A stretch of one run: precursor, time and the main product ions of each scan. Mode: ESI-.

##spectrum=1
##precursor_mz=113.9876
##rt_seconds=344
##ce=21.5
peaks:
68.9943 | 999 / 69.9976 | 899 / 97.9299 | 618 / 113.9875 | 225

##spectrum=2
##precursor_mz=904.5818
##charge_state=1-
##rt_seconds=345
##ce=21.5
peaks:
161.0416 | 41 / 383.2567 | 43 / 451.2847 | 57 / 452.2903 | 46 / 505.1706 | 39 / 543.3133 | 76 /
544.3149 | 132 / 604.9501 | 43 / 644.3721 | 48 / 904.5807 | 999

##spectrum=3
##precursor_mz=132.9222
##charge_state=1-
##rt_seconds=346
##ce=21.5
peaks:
100.9322 | 111 / 115.9194 | 999 / 132.9222 | 187

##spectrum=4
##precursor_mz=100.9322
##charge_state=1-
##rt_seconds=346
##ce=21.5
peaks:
99.9244 | 246 / 100.8985 | 7 / 100.9247 | 224 / 100.9322 | 999

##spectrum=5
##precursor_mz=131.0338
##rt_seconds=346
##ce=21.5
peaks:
85.0644 | 79 / 87.0437 | 164 / 98.9381 | 40 / 99.9243 | 319 / 113.9249 | 999 / 131.0338 | 76

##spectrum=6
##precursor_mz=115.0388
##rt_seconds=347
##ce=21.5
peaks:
68.9943 | 74 / 97.9299 | 93 / 99.9243 | 999

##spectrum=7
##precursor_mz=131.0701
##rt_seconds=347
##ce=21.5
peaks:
85.0644 | 74 / 87.0439 | 217 / 98.9378 | 84 / 99.9244 | 470 / 113.9249 | 999 / 131.0704 | 112

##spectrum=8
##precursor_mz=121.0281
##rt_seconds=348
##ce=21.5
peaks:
94.0284 | 28 / 100.9251 | 19 / 121.0282 | 999

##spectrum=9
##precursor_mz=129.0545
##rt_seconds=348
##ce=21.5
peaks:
55.0594 | 242 / 84.9836 | 339 / 85.0282 | 465 / 99.9242 | 999 / 101.0230 | 283 / 104.9512 | 217 /
129.0535 | 359

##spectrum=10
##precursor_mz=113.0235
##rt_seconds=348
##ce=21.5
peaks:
68.9942 | 999

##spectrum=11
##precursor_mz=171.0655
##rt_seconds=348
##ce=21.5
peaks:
66.9583 | 144 / 104.8722 | 152 / 127.0752 | 999 / 127.1112 | 227 / 163.9031 | 145 / 171.0655 | 618

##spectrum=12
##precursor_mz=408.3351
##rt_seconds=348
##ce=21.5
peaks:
57.5205 | 240 / 63.1872 | 264 / 71.1648 | 322 / 71.1698 | 999 / 71.1742 | 652 / 71.1773 | 424 /
109.3507 | 253 / 144.1639 | 239 / 207.4346 | 285 / 255.6348 | 323 / 256.4566 | 310 / 259.5981 | 373

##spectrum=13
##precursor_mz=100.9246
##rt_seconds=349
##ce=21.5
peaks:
83.9293 | 21 / 100.9246 | 999

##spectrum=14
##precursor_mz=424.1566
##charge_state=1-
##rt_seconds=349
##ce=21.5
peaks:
97.8754 | 85 / 99.9243 | 551 / 100.9320 | 149 / 115.9192 | 402 / 116.9270 | 97 / 144.9223 | 409 /
182.0778 | 86 / 229.1588 | 105 / 304.1043 | 94 / 363.3068 | 108 / 379.1586 | 999

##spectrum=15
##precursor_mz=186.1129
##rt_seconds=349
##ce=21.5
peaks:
78.0165 | 31 / 99.9245 | 52 / 125.0959 | 657 / 158.8919 | 87 / 186.1127 | 999

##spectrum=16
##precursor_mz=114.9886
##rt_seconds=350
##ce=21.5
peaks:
68.9942 | 69 / 97.9300 | 92 / 99.9243 | 999

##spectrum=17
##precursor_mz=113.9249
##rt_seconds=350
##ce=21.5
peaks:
68.9942 | 174 / 69.9976 | 171 / 97.9298 | 110 / 113.9249 | 999

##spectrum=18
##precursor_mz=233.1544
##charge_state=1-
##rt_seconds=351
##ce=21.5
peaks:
51.9512 | 7 / 83.0487 | 19 / 99.0073 | 7 / 129.0176 | 10 / 159.0652 | 9 / 188.9418 | 7 /
200.0758 | 7 / 233.1543 | 999

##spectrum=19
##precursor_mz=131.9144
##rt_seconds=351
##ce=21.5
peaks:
99.9242 | 78 / 100.9320 | 53 / 115.9194 | 999

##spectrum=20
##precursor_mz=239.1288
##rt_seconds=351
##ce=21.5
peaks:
112.9841 | 86 / 154.0629 | 153 / 190.1136 | 95 / 195.1383 | 999 / 223.0279 | 336 / 239.1285 | 275

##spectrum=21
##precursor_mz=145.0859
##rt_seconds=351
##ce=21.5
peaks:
99.9243 | 62 / 100.9322 | 390 / 115.9194 | 999 / 116.9195 | 103 / 116.9273 | 43

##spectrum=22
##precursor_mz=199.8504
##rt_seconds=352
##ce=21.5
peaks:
70.2886 | 23 / 99.9243 | 51 / 155.1071 | 6 / 199.8503 | 999

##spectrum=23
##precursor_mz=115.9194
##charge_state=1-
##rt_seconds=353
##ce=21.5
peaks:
70.8654 | 12 / 99.9243 | 114 / 115.9194 | 999

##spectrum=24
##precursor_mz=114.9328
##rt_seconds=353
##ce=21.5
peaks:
68.9943 | 73 / 97.9299 | 103 / 99.9243 | 699 / 114.9327 | 999

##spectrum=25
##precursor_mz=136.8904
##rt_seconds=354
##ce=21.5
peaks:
53.0781 | 15 / 93.0330 | 104 / 118.8794 | 14 / 136.8905 | 999

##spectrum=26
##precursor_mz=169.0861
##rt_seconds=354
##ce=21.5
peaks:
69.9907 | 584 / 71.0489 | 59 / 125.0593 | 81 / 125.0960 | 999 / 169.0862 | 396

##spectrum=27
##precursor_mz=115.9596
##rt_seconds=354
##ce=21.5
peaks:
69.7529 | 88 / 99.9243 | 999

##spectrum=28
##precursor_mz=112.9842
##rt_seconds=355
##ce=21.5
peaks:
68.9942 | 999 / 112.9842 | 97

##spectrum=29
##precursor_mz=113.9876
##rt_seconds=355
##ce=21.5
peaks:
68.9943 | 999 / 69.9976 | 931 / 97.9299 | 768 / 113.9878 | 183

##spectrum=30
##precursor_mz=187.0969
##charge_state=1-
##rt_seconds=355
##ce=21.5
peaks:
99.9245 | 44 / 113.9247 | 48 / 125.0598 | 22 / 125.0958 | 511 / 142.8971 | 43 / 143.0701 | 22 /
143.8981 | 82 / 158.8922 | 63 / 159.8925 | 103 / 169.0862 | 24 / 187.0969 | 999

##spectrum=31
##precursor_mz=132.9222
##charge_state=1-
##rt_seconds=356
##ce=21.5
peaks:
100.9322 | 95 / 115.9194 | 999 / 132.9222 | 201

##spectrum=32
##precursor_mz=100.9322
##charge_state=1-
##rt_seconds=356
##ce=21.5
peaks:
99.9243 | 273 / 100.8974 | 5 / 100.9028 | 5 / 100.9246 | 272 / 100.9322 | 999 / 100.9643 | 6

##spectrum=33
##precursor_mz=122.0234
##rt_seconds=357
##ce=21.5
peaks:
52.9895 | 88 / 94.0284 | 345 / 122.0233 | 999

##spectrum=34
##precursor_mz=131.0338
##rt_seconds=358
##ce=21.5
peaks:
59.0122 | 57 / 85.0643 | 77 / 87.0439 | 204 / 98.9376 | 57 / 99.9244 | 359 / 113.9249 | 999 /
131.0336 | 80

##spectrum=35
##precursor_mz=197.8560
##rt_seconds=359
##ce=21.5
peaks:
71.0584 | 94 / 99.9243 | 27 / 173.0939 | 23 / 197.8558 | 999

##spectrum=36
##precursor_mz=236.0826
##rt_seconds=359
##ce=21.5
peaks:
53.9810 | 144 / 87.9242 | 238 / 91.9299 | 259 / 103.9187 | 518 / 124.1581 | 171 / 145.9300 | 405 /
174.0088 | 287 / 176.0246 | 861 / 178.0401 | 999 / 191.8344 | 187 / 199.8504 | 272 / 236.0831 | 287

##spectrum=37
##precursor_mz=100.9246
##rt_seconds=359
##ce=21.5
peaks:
99.9243 | 323 / 100.9246 | 338 / 100.9321 | 999 / 100.9665 | 6

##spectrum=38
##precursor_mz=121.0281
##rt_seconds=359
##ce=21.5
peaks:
62.8987 | 19 / 94.0282 | 36 / 100.9242 | 22 / 121.0282 | 999

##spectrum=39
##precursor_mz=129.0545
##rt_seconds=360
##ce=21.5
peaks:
52.0564 | 203 / 84.9834 | 281 / 85.0279 | 729 / 86.0429 | 208 / 99.9243 | 999 / 105.0562 | 208 /
105.0657 | 211 / 129.0545 | 525

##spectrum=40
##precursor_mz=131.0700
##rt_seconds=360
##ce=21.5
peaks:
85.0645 | 68 / 87.0438 | 235 / 98.9376 | 54 / 99.9244 | 407 / 113.9250 | 999 / 131.0700 | 176

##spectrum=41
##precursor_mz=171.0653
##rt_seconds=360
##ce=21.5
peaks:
109.0641 | 109 / 127.0754 | 999 / 127.1115 | 140 / 171.0655 | 377

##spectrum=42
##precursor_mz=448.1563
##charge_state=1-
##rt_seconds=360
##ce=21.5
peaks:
60.9263 | 96 / 66.0204 | 99 / 96.8587 | 105 / 99.9246 | 629 / 115.9196 | 256 / 144.9219 | 370 /
199.1237 | 103 / 213.0570 | 104 / 319.8972 | 127 / 366.1861 | 117 / 374.9207 | 107 / 403.1575 | 999

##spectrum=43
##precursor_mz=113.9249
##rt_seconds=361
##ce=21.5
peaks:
68.9942 | 168 / 69.9976 | 158 / 97.9298 | 115 / 113.9249 | 999

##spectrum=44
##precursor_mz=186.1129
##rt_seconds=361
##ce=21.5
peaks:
69.8822 | 72 / 69.8864 | 285 / 99.9245 | 59 / 125.0958 | 550 / 127.8883 | 38 / 142.0942 | 72 /
142.8970 | 67 / 158.8922 | 101 / 175.9804 | 39 / 186.1128 | 999

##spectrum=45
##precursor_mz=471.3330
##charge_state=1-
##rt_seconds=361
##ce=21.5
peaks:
97.0644 | 725 / 141.0551 | 91 / 149.8686 | 120 / 159.0649 | 312 / 215.0921 | 452 / 233.1026 | 734 /
255.2329 | 746 / 259.0252 | 111 / 277.8409 | 107 / 471.3356 | 999

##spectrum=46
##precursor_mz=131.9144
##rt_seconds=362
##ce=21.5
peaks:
70.4099 | 45 / 99.9244 | 81 / 100.9324 | 60 / 115.9194 | 999

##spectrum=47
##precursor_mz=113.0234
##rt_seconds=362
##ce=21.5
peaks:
68.9943 | 999

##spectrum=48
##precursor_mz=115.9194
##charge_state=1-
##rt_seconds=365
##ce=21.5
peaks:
70.8651 | 11 / 70.8694 | 11 / 99.9243 | 107 / 115.9194 | 999

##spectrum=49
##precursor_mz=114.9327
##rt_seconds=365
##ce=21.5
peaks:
68.9942 | 57 / 97.9300 | 101 / 99.9244 | 769 / 114.9328 | 999

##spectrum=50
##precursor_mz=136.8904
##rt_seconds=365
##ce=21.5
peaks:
69.9875 | 38 / 69.9916 | 157 / 89.1204 | 18 / 90.0502 | 17 / 93.0331 | 77 / 136.8905 | 999

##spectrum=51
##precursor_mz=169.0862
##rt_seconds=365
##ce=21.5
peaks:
69.9053 | 519 / 97.0646 | 75 / 125.0595 | 122 / 125.0959 | 999 / 169.0859 | 456

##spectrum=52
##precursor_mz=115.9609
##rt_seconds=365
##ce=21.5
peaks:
99.9243 | 999

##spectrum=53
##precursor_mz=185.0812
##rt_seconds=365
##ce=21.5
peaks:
60.9705 | 90 / 99.9242 | 131 / 125.0958 | 247 / 140.8984 | 292 / 141.0910 | 999 / 156.8942 | 576 /
185.0812 | 791

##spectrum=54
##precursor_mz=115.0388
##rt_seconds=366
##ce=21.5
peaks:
68.9940 | 57 / 97.9299 | 106 / 99.9243 | 999

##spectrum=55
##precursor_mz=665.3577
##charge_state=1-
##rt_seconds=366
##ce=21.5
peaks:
58.0190 | 19 / 73.9304 | 63 / 73.9872 | 23 / 100.9319 | 33 / 132.1690 | 22 / 158.9736 | 35 /
188.1457 | 22 / 665.3574 | 999

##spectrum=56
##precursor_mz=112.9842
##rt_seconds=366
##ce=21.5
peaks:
68.9943 | 999 / 112.9842 | 91

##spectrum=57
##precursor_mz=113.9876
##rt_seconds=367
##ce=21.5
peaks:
68.9943 | 999 / 69.9977 | 719 / 97.9299 | 589 / 113.9874 | 182

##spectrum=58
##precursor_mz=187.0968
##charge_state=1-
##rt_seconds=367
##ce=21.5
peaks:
97.9300 | 21 / 98.9375 | 19 / 113.9252 | 47 / 115.9195 | 21 / 125.0959 | 457 / 142.8971 | 35 /
143.8976 | 48 / 158.8919 | 57 / 159.8928 | 61 / 187.0968 | 999

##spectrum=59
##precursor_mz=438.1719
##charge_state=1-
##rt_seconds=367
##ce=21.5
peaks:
99.9242 | 709 / 100.9323 | 202 / 112.9841 | 114 / 114.1363 | 78 / 115.9193 | 471 / 116.9269 | 87 /
144.9224 | 483 / 354.8785 | 100 / 393.1745 | 999 / 433.1619 | 85

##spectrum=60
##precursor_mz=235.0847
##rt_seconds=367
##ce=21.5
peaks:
70.0774 | 138 / 70.0810 | 999 / 90.9321 | 157 / 103.9188 | 99 / 127.1202 | 89 / 131.1712 | 89 /
145.0159 | 187 / 145.9284 | 85 / 146.9595 | 161 / 221.2701 | 107

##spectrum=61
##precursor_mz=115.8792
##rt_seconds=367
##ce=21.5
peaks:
99.9243 | 999

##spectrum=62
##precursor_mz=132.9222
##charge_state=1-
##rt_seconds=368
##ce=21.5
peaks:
100.9322 | 90 / 115.9194 | 999 / 132.9222 | 199

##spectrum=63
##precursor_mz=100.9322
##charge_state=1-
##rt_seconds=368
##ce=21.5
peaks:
83.9297 | 5 / 100.9322 | 999

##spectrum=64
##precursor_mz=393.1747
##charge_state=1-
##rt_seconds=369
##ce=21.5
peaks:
99.9243 | 40 / 115.9187 | 31 / 116.9271 | 79 / 220.8001 | 24 / 312.3191 | 25 / 393.1741 | 999

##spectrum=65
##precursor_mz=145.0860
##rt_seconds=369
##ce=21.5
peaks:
99.9244 | 87 / 100.9322 | 766 / 101.9323 | 83 / 115.9194 | 999 / 116.9194 | 110 / 116.9274 | 63

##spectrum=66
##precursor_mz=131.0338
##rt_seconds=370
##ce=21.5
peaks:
85.0644 | 49 / 87.0437 | 151 / 98.9377 | 47 / 99.9243 | 318 / 113.9249 | 999 / 131.0339 | 76

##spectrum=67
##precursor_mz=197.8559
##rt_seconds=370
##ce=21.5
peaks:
70.9896 | 45 / 70.9936 | 124 / 74.9646 | 23 / 99.9247 | 29 / 168.9434 | 25 / 180.1846 | 24 /
197.8559 | 999

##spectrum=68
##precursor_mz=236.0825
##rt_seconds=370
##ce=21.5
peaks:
87.9241 | 148 / 88.9308 | 119 / 91.9299 | 206 / 103.9186 | 400 / 145.9294 | 191 / 174.0095 | 184 /
176.0245 | 791 / 178.0405 | 999 / 182.2029 | 129 / 190.9278 | 236 / 236.0843 | 177

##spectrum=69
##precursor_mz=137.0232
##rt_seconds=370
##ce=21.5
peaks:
93.0332 | 862 / 113.9204 | 165 / 137.0234 | 999

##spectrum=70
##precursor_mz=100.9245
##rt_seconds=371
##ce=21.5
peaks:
99.9243 | 315 / 100.8977 | 6 / 100.9246 | 310 / 100.9321 | 999 / 100.9637 | 5

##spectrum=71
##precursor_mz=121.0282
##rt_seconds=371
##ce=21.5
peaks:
51.9206 | 19 / 94.0287 | 32 / 100.9246 | 27 / 121.0282 | 999

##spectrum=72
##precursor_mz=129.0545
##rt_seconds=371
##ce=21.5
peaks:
84.9370 | 237 / 84.9834 | 281 / 85.0281 | 624 / 99.9242 | 999

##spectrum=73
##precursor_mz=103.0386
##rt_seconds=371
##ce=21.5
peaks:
57.0331 | 929 / 59.0487 | 144 / 99.9243 | 168 / 100.9245 | 999 / 103.0385 | 286

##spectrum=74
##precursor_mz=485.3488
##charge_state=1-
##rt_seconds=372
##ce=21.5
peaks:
104.1193 | 109 / 111.0801 | 384 / 125.0952 | 152 / 173.0807 | 256 / 175.1458 | 151 / 176.1053 | 109 /
202.9120 | 141 / 220.0603 | 131 / 229.1079 | 490 / 241.2176 | 202 / 247.1188 | 385 / 255.2330 | 509 /
261.1357 | 142 / 298.2940 | 124 / 348.2114 | 122 / 485.3474 | 999

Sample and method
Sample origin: Solanum lycopersicum
Mass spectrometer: Thermo Q Exactive Plus Orbitrap
Material: roots
Method: C30 reversed phase, negative mode
Strain: Moneymaker
Extract: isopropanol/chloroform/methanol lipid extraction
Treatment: hypoxia (48 h waterlogging)
Sample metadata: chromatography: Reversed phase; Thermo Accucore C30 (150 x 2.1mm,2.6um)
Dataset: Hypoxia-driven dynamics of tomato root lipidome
